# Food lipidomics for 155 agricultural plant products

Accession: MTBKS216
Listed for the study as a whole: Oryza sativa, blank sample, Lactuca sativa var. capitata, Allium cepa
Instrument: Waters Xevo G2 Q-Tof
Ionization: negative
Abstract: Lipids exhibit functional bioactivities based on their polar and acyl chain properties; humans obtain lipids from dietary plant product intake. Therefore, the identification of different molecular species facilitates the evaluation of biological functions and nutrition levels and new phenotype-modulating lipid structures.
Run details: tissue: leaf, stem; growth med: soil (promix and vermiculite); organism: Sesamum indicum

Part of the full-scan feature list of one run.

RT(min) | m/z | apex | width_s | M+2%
0.66 | 503.332 | 2.7e2 | 2 | -
0.66 | 146.880 | 1.2e2 | 2 | -
0.66 | 255.822 | 3.5e2 | 3 | -
0.66 | 223.844 | 1.5e2 | 2 | -
0.67 | 219.849 | 5.7e2 | 2 | -
0.67 | 195.812 | 3.8e2 | 2 | -
0.67 | 142.881 | 1.9e2 | 3 | -
0.67 | 121.042 | 1.9e2 | 3 | -
0.68 | 180.843 | 5.6e2 | 3 | -
0.68 | 293.175 | 2.8e2 | 2 | -
0.68 | 261.891 | 2.1e2 | 1 | -
0.68 | 191.017 | 5.6e2 | 2 | -
0.68 | 197.809 | 3.6e2 | 4 | -
0.69 | 210.950 | 2.7e2 | 1 | -
0.70 | 305.937 | 2.7e2 | 2 | -
0.70 | 199.807 | 3.2e2 | 1 | -
0.71 | 137.009 | 2.1e2 | 4 | -
0.72 | 255.826 | 4.3e2 | 2 | -
0.72 | 320.717 | 2.1e2 | 2 | -
0.72 | 299.868 | 1.5e2 | 4 | -
0.73 | 197.810 | 4.3e2 | 3 | -
0.73 | 158.974 | 3.4e2 | 2 | -
0.73 | 146.939 | 2.8e2 | 3 | -
0.73 | 144.884 | 2.6e2 | 1 | -
0.73 | 133.013 | 2.1e2 | 2 | -
0.74 | 195.810 | 4.5e2 | 6 | -
0.74 | 189.857 | 1.6e2 | 2 | -
0.75 | 259.816 | 1.3e2 | 3 | -
0.75 | 297.869 | 3.1e2 | 3 | -
0.75 | 322.724 | 2.8e2 | 1 | -
0.75 | 144.880 | 1.4e2 | 3 | -
0.75 | 109.042 | 4.7e2 | 7 | -
0.75 | 136.050 | 3.2e2 | 1 | -
0.76 | 225.052 | 1.3e2 | 3 | -
0.76 | 191.022 | 6.7e2 | 2 | -
0.76 | 110.038 | 1.1e2 | 1 | -
0.77 | 178.980 | 1.4e2 | 2 | -
0.77 | 223.838 | 1.9e2 | 5 | -
0.78 | 305.937 | 1.7e2 | 3 | -
0.78 | 324.714 | 1.5e2 | 2 | -
